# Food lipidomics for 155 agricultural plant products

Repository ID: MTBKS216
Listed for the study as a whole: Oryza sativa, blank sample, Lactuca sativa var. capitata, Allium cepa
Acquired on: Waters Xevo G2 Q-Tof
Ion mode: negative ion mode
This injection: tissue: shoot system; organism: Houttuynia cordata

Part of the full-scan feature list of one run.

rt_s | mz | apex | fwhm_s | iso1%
757 | 124.0497 | 2.1e2 | 1 | -
758 | 182.8354 | 4.3e2 | 1 | -
758 | 257.8149 | 1.9e2 | 4 | -
758 | 107.0242 | 1.6e2 | 4 | -
758 | 695.4615 | 6.7e2 | 3 | -
758 | 322.7125 | 6.4e2 | 2 | -
758 | 318.7110 | 1.6e2 | 2 | -
758 | 137.0305 | 2.4e2 | 2 | -
758 | 231.9268 | 1.6e2 | 4 | -
759 | 197.8089 | 3.1e2 | 2 | -
759 | 670.4542 | 1.6e2 | 2 | -
759 | 142.8873 | 4.3e2 | 2 | -
759 | 157.9301 | 2.8e2 | 2 | -
759 | 697.4951 | 2.4e2 | 3 | -
759 | 101.9345 | 1.7e2 | 2 | -
759 | 123.0565 | 2.3e2 | 2 | -
760 | 693.4409 | 3.3e2 | 2 | -
760 | 320.7191 | 6.5e2 | 2 | -
760 | 146.9673 | 6.1e2 | 2 | -
760 | 123.0540 | 3.3e2 | 1 | -
761 | 142.8835 | 4.1e2 | 2 | -
761 | 697.4820 | 3.9e2 | 2 | -
761 | 221.8475 | 3.1e2 | 2 | -
761 | 111.0104 | 2.5e2 | 3 | -
761 | 699.4823 | 2.5e2 | 2 | -
761 | 669.4481 | 5.1e2 | 2 | -
761 | 120.0557 | 5.1e2 | 2 | -
761 | 138.0196 | 1.6e2 | 2 | -
761 | 148.0491 | 2.6e2 | 1 | -
761 | 318.7145 | 1.8e2 | 2 | -
762 | 146.9640 | 7.3e2 | 1 | -
762 | 670.4479 | 2.3e2 | 2 | -
762 | 134.8944 | 3.2e2 | 1 | -
762 | 288.7540 | 1.9e2 | 4 | -
763 | 299.2010 | 4.0e2 | 1 | -
763 | 157.9342 | 2.1e2 | 3 | -
763 | 144.8831 | 5.5e2 | 4 | -
763 | 124.0500 | 2.5e2 | 2 | -
763 | 187.9416 | 3.1e2 | 2 | -
763 | 146.9667 | 4.8e2 | 3 | -
763 | 698.4898 | 1.6e2 | 2 | -
763 | 107.0232 | 1.6e2 | 3 | -
764 | 107.0270 | 4.0e2 | 3 | -
764 | 671.4628 | 6.8e2 | 7 | -
764 | 197.8074 | 4.6e2 | 3 | -
765 | 219.8474 | 5.5e2 | 2 | -
765 | 191.0187 | 5.5e2 | 4 | -
765 | 221.8404 | 5.0e2 | 4 | -
765 | 182.8359 | 4.8e2 | 2 | -
765 | 109.0372 | 2.9e2 | 2 | -
765 | 115.0002 | 2.9e2 | 3 | -
765 | 133.0148 | 5.6e2 | 5 | -
765 | 261.8890 | 3.6e2 | 3 | -
765 | 158.9774 | 4.6e2 | 2 | -
766 | 697.4787 | 3.9e2 | 3 | -
766 | 322.7147 | 4.3e2 | 2 | -
766 | 693.4401 | 3.3e2 | 3 | -
766 | 107.0272 | 2.5e2 | 2 | -
766 | 164.8402 | 3.7e2 | 1 | -
766 | 324.7114 | 2.8e2 | 3 | -
766 | 691.4327 | 2.0e2 | 3 | -
766 | 157.9318 | 2.1e2 | 4 | -
767 | 669.4482 | 8.1e2 | 5 | -
767 | 695.4619 | 5.1e2 | 2 | -
767 | 672.4673 | 8.7e2 | 2 | -
767 | 191.0224 | 3.8e2 | 3 | -
767 | 111.0073 | 3.4e2 | 2 | -
767 | 303.9346 | 3.0e2 | 1 | -
767 | 121.0429 | 2.7e2 | 3 | -
767 | 219.8434 | 9.4e2 | 3 | -
767 | 255.8259 | 5.3e2 | 3 | -
767 | 115.0075 | 3.6e2 | 2 | -
767 | 693.4524 | 3.4e2 | 2 | -
768 | 162.8411 | 3.6e2 | 3 | -
768 | 146.8792 | 3.7e2 | 2 | -
768 | 221.8411 | 7.6e2 | 3 | -
768 | 320.7197 | 7.6e2 | 1 | -
769 | 144.8799 | 5.7e2 | 4 | -
769 | 199.8040 | 2.4e2 | 2 | -
769 | 142.8812 | 4.1e2 | 2 | -
769 | 109.0404 | 6.7e2 | 4 | -
770 | 322.7150 | 8.3e2 | 4 | -
770 | 324.7149 | 4.3e2 | 2 | -
770 | 187.8602 | 2.4e2 | 6 | -
770 | 100.9327 | 6.7e2 | 3 | -
770 | 136.0531 | 4.1e2 | 1 | -
770 | 107.0234 | 2.6e2 | 2 | -
771 | 693.4422 | 2.7e2 | 4 | -
771 | 697.4939 | 2.2e2 | 2 | -
771 | 673.4920 | 1.9e2 | 3 | -
771 | 696.4635 | 4.3e2 | 2 | -
771 | 195.8096 | 2.0e2 | 2 | -
771 | 695.4695 | 3.5e2 | 1 | -
771 | 160.8431 | 2.5e2 | 2 | -
772 | 115.0059 | 2.7e2 | 1 | -
772 | 162.8421 | 2.6e2 | 2 | -
772 | 158.9780 | 4.7e2 | 3 | -
772 | 286.7570 | 1.6e2 | 3 | -
772 | 191.0180 | 7.2e2 | 5 | -
772 | 158.9745 | 4.8e2 | 4 | -
772 | 139.0080 | 2.2e2 | 3 | -
773 | 339.9132 | 1.6e2 | 3 | -
773 | 106.0419 | 7.2e2 | 2 | -
773 | 255.8175 | 1.9e2 | 3 | -
773 | 197.8089 | 3.6e2 | 1 | -
774 | 221.8392 | 3.4e2 | 2 | -
774 | 144.8795 | 4.6e2 | 4 | -
774 | 191.0204 | 6.9e2 | 4 | -
774 | 187.9412 | 2.3e2 | 3 | -
774 | 133.0144 | 5.5e2 | 3 | -
774 | 671.4623 | 5.0e2 | 5 | -
774 | 697.4762 | 1.7e2 | 1 | -
774 | 670.4623 | 1.6e2 | 4 | -
775 | 111.0182 | 2.0e2 | 3 | -
775 | 162.8408 | 3.6e2 | 1 | -
775 | 324.7129 | 4.4e2 | 2 | -
775 | 134.0378 | 2.2e2 | 2 | -
775 | 130.0369 | 2.0e2 | 2 | -
776 | 158.9773 | 4.8e2 | 3 | -
776 | 322.7125 | 6.0e2 | 6 | -
776 | 257.8175 | 4.1e2 | 2 | -
777 | 320.7201 | 5.8e2 | 5 | -
777 | 111.0112 | 3.3e2 | 3 | -
777 | 148.0506 | 3.0e2 | 3 | -
777 | 144.8828 | 3.6e2 | 8 | -
777 | 160.8416 | 3.2e2 | 5 | -
778 | 162.8365 | 5.6e2 | 1 | -
778 | 191.0215 | 4.8e2 | 2 | -
778 | 162.8412 | 3.0e2 | 3 | -
778 | 106.0414 | 2.5e2 | 2 | -
779 | 221.8426 | 4.8e2 | 4 | -
779 | 164.8395 | 4.5e2 | 2 | -
779 | 182.8352 | 3.6e2 | 3 | -
779 | 142.8820 | 2.8e2 | 6 | -
779 | 146.9647 | 3.1e2 | 2 | -
779 | 197.8052 | 1.6e2 | 2 | -
779 | 144.8784 | 3.5e2 | 1 | -
779 | 121.0409 | 2.2e2 | 4 | -
780 | 158.9786 | 3.8e2 | 3 | -
781 | 100.9362 | 4.8e2 | 2 | -
782 | 322.7135 | 7.0e2 | 3 | -
782 | 189.8628 | 3.0e2 | 2 | -
782 | 144.8822 | 3.0e2 | 2 | -
782 | 210.9458 | 2.3e2 | 2 | -
782 | 174.9554 | 9.2e2 | 4 | -
783 | 130.9645 | 3.6e2 | 3 | -
783 | 671.4683 | 2.5e2 | 2 | -
783 | 191.0178 | 5.4e2 | 4 | -
783 | 188.9753 | 1.5e2 | 3 | -
784 | 669.4493 | 1.8e2 | 2 | -
784 | 146.9621 | 4.6e2 | 5 | -
784 | 819.5190 | 2.8e2 | 3 | -
784 | 100.9342 | 3.5e2 | 2 | -
784 | 257.8204 | 2.0e2 | 4 | -
784 | 121.0400 | 5.0e2 | 2 | -
784 | 162.8387 | 4.0e2 | 5 | -
785 | 261.8891 | 4.0e2 | 2 | -
785 | 123.0553 | 4.5e2 | 3 | -
786 | 322.7172 | 5.1e2 | 3 | -
786 | 160.8420 | 4.6e2 | 3 | -
786 | 671.4746 | 1.9e2 | 3 | -
786 | 106.0414 | 1.8e2 | 11 | -
786 | 107.0258 | 1.6e2 | 2 | -
786 | 221.8389 | 3.5e2 | 2 | -
786 | 322.7133 | 4.6e2 | 4 | -
786 | 324.7118 | 4.0e2 | 3 | -
787 | 144.8825 | 4.0e2 | 2 | -
787 | 130.9680 | 2.8e2 | 2 | -
787 | 142.8832 | 3.1e2 | 4 | -
788 | 187.8620 | 3.1e2 | 3 | -
788 | 162.8340 | 3.2e2 | 1 | -
788 | 304.9150 | 3.8e2 | 2 | -
788 | 148.0494 | 3.1e2 | 1 | -
788 | 257.8241 | 2.2e2 | 3 | -
788 | 148.0529 | 3.6e2 | 5 | -
789 | 320.7172 | 8.3e2 | 2 | -
789 | 191.0191 | 7.2e2 | 4 | -
789 | 187.9387 | 4.6e2 | 1 | -
790 | 187.8575 | 3.5e2 | 2 | -
790 | 133.0438 | 3.2e2 | 2 | -
790 | 134.8675 | 2.4e2 | 2 | -
790 | 133.0159 | 4.4e2 | 3 | -
790 | 122.0361 | 1.8e2 | 2 | -
791 | 144.8830 | 2.6e2 | 2 | -
791 | 671.4729 | 2.0e2 | 2 | -
792 | 191.0226 | 7.6e2 | 2 | -
792 | 136.0524 | 3.0e2 | 2 | -
792 | 130.9699 | 5.1e2 | 1 | -
793 | 144.8847 | 6.1e2 | 1 | -
793 | 195.8077 | 2.1e2 | 2 | -
793 | 299.8662 | 1.8e2 | 2 | -
793 | 221.8433 | 4.7e2 | 4 | -
793 | 187.8632 | 3.5e2 | 5 | -
793 | 143.8616 | 2.2e2 | 1 | -
793 | 180.9254 | 2.0e2 | 2 | -
794 | 257.8218 | 3.3e2 | 4 | -
794 | 146.9670 | 2.9e2 | 2 | -
794 | 162.8435 | 4.0e2 | 3 | -
794 | 137.0071 | 2.1e2 | 2 | -
794 | 148.0514 | 3.9e2 | 2 | -
795 | 123.0561 | 2.0e2 | 2 | -
795 | 322.7136 | 4.2e2 | 5 | -
795 | 224.9042 | 2.8e2 | 2 | -
795 | 142.8820 | 3.2e2 | 1 | -
795 | 134.0393 | 2.4e2 | 2 | -
795 | 182.8367 | 2.2e2 | 1 | -
795 | 120.0519 | 2.1e2 | 2 | -
796 | 195.8101 | 3.1e2 | 3 | -
796 | 320.7208 | 4.8e2 | 4 | -
796 | 134.8603 | 5.9e2 | 2 | -
796 | 107.0265 | 2.7e2 | 5 | -
796 | 146.9618 | 2.1e2 | 3 | -
796 | 318.7184 | 2.0e2 | 1 | -
796 | 135.0190 | 1.7e2 | 1 | -
797 | 299.8679 | 1.6e2 | 2 | -
797 | 320.7144 | 4.6e2 | 7 | -
797 | 180.9201 | 2.5e2 | 2 | -
798 | 133.0112 | 6.0e2 | 4 | -
798 | 141.8664 | 2.1e2 | 2 | -
798 | 115.0019 | 1.9e2 | 4 | -
798 | 144.8808 | 3.4e2 | 4 | -
798 | 133.0157 | 3.5e2 | 5 | -
798 | 221.8406 | 3.5e2 | 3 | -
798 | 111.0078 | 3.1e2 | 5 | -
798 | 324.7136 | 2.6e2 | 2 | -
799 | 322.7161 | 6.2e2 | 4 | -
799 | 187.8588 | 3.0e2 | 2 | -
799 | 142.8824 | 2.8e2 | 3 | -
799 | 164.8352 | 2.7e2 | 3 | -
799 | 148.0519 | 2.4e2 | 3 | -
800 | 137.0066 | 3.3e2 | 2 | -
800 | 320.7204 | 6.9e2 | 2 | -
800 | 106.0406 | 2.6e2 | 5 | -
800 | 180.9244 | 2.5e2 | 1 | -
800 | 109.0392 | 8.2e2 | 3 | -
800 | 134.8633 | 4.2e2 | 4 | -
800 | 174.9546 | 3.7e2 | 2 | -
801 | 162.8346 | 7.8e2 | 2 | -
801 | 107.0216 | 1.6e2 | 2 | -
801 | 121.0388 | 1.7e2 | 5 | -
802 | 136.8586 | 2.9e2 | 1 | -
802 | 195.8115 | 1.9e2 | 2 | -
802 | 144.8832 | 5.2e2 | 2 | -
802 | 119.0263 | 4.1e2 | 2 | -
802 | 137.0092 | 2.6e2 | 3 | -
803 | 134.8666 | 5.7e2 | 5 | -
803 | 221.8379 | 4.9e2 | 3 | -
803 | 169.8805 | 3.3e2 | 3 | -
803 | 195.8072 | 2.3e2 | 4 | -
803 | 133.0127 | 3.4e2 | 2 | -
803 | 142.8835 | 2.5e2 | 5 | -
803 | 191.0195 | 9.2e2 | 10 | -
803 | 320.7187 | 4.6e2 | 3 | -
803 | 257.8192 | 2.5e2 | 2 | -
804 | 263.8875 | 2.4e2 | 2 | -
804 | 318.7195 | 3.5e2 | 7 | -
804 | 187.8628 | 3.2e2 | 8 | -
805 | 182.9207 | 4.1e2 | 3 | -
805 | 189.8569 | 2.3e2 | 3 | -
805 | 132.8644 | 3.7e2 | 3 | -
805 | 195.8107 | 3.4e2 | 3 | -
805 | 119.0220 | 1.5e2 | 2 | -
806 | 121.0413 | 5.4e2 | 1 | -
806 | 160.8403 | 2.1e2 | 2 | -
806 | 320.7141 | 6.1e2 | 2 | -
806 | 276.7461 | 2.0e2 | 4 | -
806 | 257.8180 | 3.2e2 | 3 | -
806 | 155.9516 | 3.1e2 | 2 | -
807 | 210.9518 | 1.8e2 | 2 | -
807 | 252.9991 | 2.7e2 | 3 | -
808 | 180.9233 | 3.2e2 | 11 | -
808 | 160.8419 | 3.0e2 | 2 | -
808 | 144.8797 | 3.6e2 | 2 | -
808 | 189.8595 | 2.5e2 | 4 | -
808 | 106.0419 | 4.9e2 | 2 | -
808 | 134.0361 | 4.0e2 | 2 | -
809 | 136.0520 | 1.6e2 | 4 | -
809 | 133.0159 | 5.5e2 | 5 | -
809 | 162.8411 | 3.3e2 | 3 | -
809 | 221.8395 | 3.6e2 | 4 | -
809 | 130.0437 | 2.5e2 | 3 | -
810 | 141.8666 | 3.9e2 | 1 | -
810 | 116.0255 | 1.8e2 | 2 | -
810 | 111.0093 | 4.8e2 | 1 | -
810 | 276.7388 | 5.8e2 | 2 | -
810 | 142.8863 | 2.2e2 | 3 | -
810 | 148.0534 | 2.1e2 | 1 | -
810 | 143.8646 | 1.6e2 | 2 | -
811 | 221.8443 | 3.9e2 | 2 | -
811 | 199.8073 | 1.6e2 | 3 | -
811 | 187.8613 | 3.3e2 | 4 | -
811 | 122.0337 | 1.5e2 | 2 | -
811 | 206.9739 | 4.0e2 | 1 | -
811 | 144.8833 | 3.2e2 | 3 | -
811 | 162.8399 | 2.7e2 | 1 | -
812 | 322.7184 | 4.6e2 | 2 | -
812 | 133.0133 | 5.2e2 | 3 | -
812 | 160.8465 | 2.5e2 | 1 | -
813 | 132.8682 | 5.9e2 | 5 | -
813 | 142.8806 | 2.9e2 | 4 | -
813 | 320.7174 | 4.4e2 | 2 | -
813 | 197.8100 | 3.5e2 | 4 | -
813 | 210.9503 | 3.4e2 | 6 | -
813 | 174.9570 | 2.7e2 | 4 | -
813 | 261.8939 | 2.4e2 | 1 | -
813 | 107.0259 | 1.9e2 | 3 | -
814 | 121.0399 | 1.9e2 | 2 | -
814 | 180.9231 | 4.7e2 | 2 | -
814 | 144.8824 | 2.6e2 | 1 | -
814 | 195.8153 | 2.0e2 | 2 | -
814 | 255.8213 | 2.0e2 | 3 | -
814 | 221.8435 | 6.7e2 | 3 | -
814 | 132.8657 | 6.3e2 | 1 | -
815 | 116.0250 | 2.5e2 | 2 | -
815 | 143.8676 | 2.0e2 | 3 | -
815 | 199.8032 | 1.8e2 | 2 | -
815 | 278.7452 | 2.7e2 | 3 | -
815 | 318.7210 | 2.3e2 | 2 | -
816 | 160.8423 | 2.8e2 | 2 | -
817 | 162.8375 | 2.6e2 | 1 | -
817 | 320.7166 | 5.9e2 | 3 | -
817 | 322.7107 | 5.8e2 | 2 | -
817 | 115.0008 | 4.9e2 | 1 | -
817 | 136.0504 | 4.0e2 | 3 | -
817 | 182.9201 | 2.9e2 | 1 | -
817 | 168.8889 | 1.9e2 | 2 | -
818 | 134.0402 | 1.5e2 | 4 | -
818 | 122.0352 | 2.7e2 | 2 | -
818 | 197.8144 | 2.1e2 | 1 | -
818 | 144.8807 | 3.2e2 | 2 | -
818 | 162.8400 | 2.8e2 | 2 | -
818 | 199.8037 | 3.4e2 | 2 | -
818 | 255.8264 | 2.3e2 | 2 | -
819 | 219.8405 | 5.3e2 | 2 | -
819 | 197.8084 | 4.2e2 | 4 | -
819 | 136.8614 | 1.7e2 | 2 | -
819 | 109.0407 | 8.1e2 | 2 | -
819 | 111.0076 | 3.0e2 | 5 | -
819 | 133.0161 | 2.7e2 | 2 | -
820 | 146.9387 | 2.4e2 | 2 | -
820 | 210.9480 | 2.1e2 | 3 | -
820 | 169.8749 | 2.7e2 | 2 | -
820 | 137.0117 | 1.7e2 | 3 | -
820 | 178.9803 | 1.6e2 | 3 | -
820 | 123.0546 | 1.9e2 | 2 | -
820 | 232.7650 | 2.0e2 | 3 | -
821 | 121.0408 | 3.0e2 | 5 | -
821 | 195.8133 | 4.0e2 | 5 | -
821 | 257.8183 | 3.1e2 | 2 | -
821 | 324.7113 | 2.7e2 | 6 | -
821 | 182.9221 | 2.3e2 | 2 | -
822 | 320.7156 | 4.0e2 | 2 | -
822 | 187.8592 | 2.8e2 | 3 | -
822 | 141.8676 | 2.9e2 | 4 | -
822 | 136.8621 | 2.2e2 | 3 | -
823 | 255.8233 | 2.0e2 | 2 | -
823 | 133.0385 | 3.0e2 | 2 | -
823 | 206.9749 | 1.7e2 | 2 | -
824 | 133.0118 | 4.8e2 | 1 | -
824 | 276.7394 | 4.4e2 | 2 | -
824 | 182.9216 | 2.8e2 | 2 | -
824 | 162.8399 | 3.8e2 | 2 | -
824 | 257.8199 | 3.7e2 | 2 | -
824 | 136.8660 | 2.1e2 | 2 | -
824 | 144.8793 | 4.6e2 | 2 | -
825 | 162.9851 | 1.8e2 | 3 | -
825 | 107.0236 | 1.8e2 | 4 | -
825 | 221.8417 | 6.7e2 | 2 | -
825 | 187.8598 | 3.9e2 | 2 | -
825 | 119.0265 | 1.9e2 | 5 | -
825 | 322.7130 | 5.6e2 | 4 | -
825 | 136.0492 | 3.2e2 | 1 | -
826 | 320.7175 | 3.6e2 | 4 | -
826 | 169.8742 | 1.6e2 | 2 | -
826 | 197.8100 | 5.7e2 | 1 | -
826 | 259.8116 | 1.5e2 | 2 | -
827 | 219.8475 | 7.3e2 | 3 | -
827 | 132.8654 | 6.8e2 | 3 | -
827 | 141.8659 | 2.5e2 | 2 | -
827 | 160.8436 | 2.4e2 | 3 | -
827 | 136.8629 | 4.8e2 | 3 | -
827 | 257.8182 | 4.0e2 | 1 | -
827 | 276.7435 | 3.2e2 | 3 | -
827 | 107.0271 | 2.4e2 | 6 | -
827 | 111.0049 | 5.2e2 | 2 | -
827 | 210.9544 | 3.0e2 | 3 | -
827 | 195.8107 | 2.9e2 | 2 | -
827 | 278.7389 | 2.3e2 | 2 | -
827 | 199.8034 | 2.1e2 | 2 | -
827 | 106.0441 | 2.0e2 | 3 | -
828 | 255.8278 | 5.9e2 | 3 | -
828 | 182.9249 | 2.5e2 | 2 | -
828 | 122.0344 | 2.2e2 | 3 | -
828 | 219.8433 | 7.8e2 | 4 | -
828 | 221.8423 | 3.2e2 | 2 | -
828 | 322.7194 | 4.1e2 | 4 | -
829 | 143.8671 | 3.2e2 | 3 | -
829 | 142.8830 | 2.8e2 | 3 | -
829 | 148.0498 | 1.6e2 | 2 | -
829 | 320.7232 | 5.6e2 | 2 | -
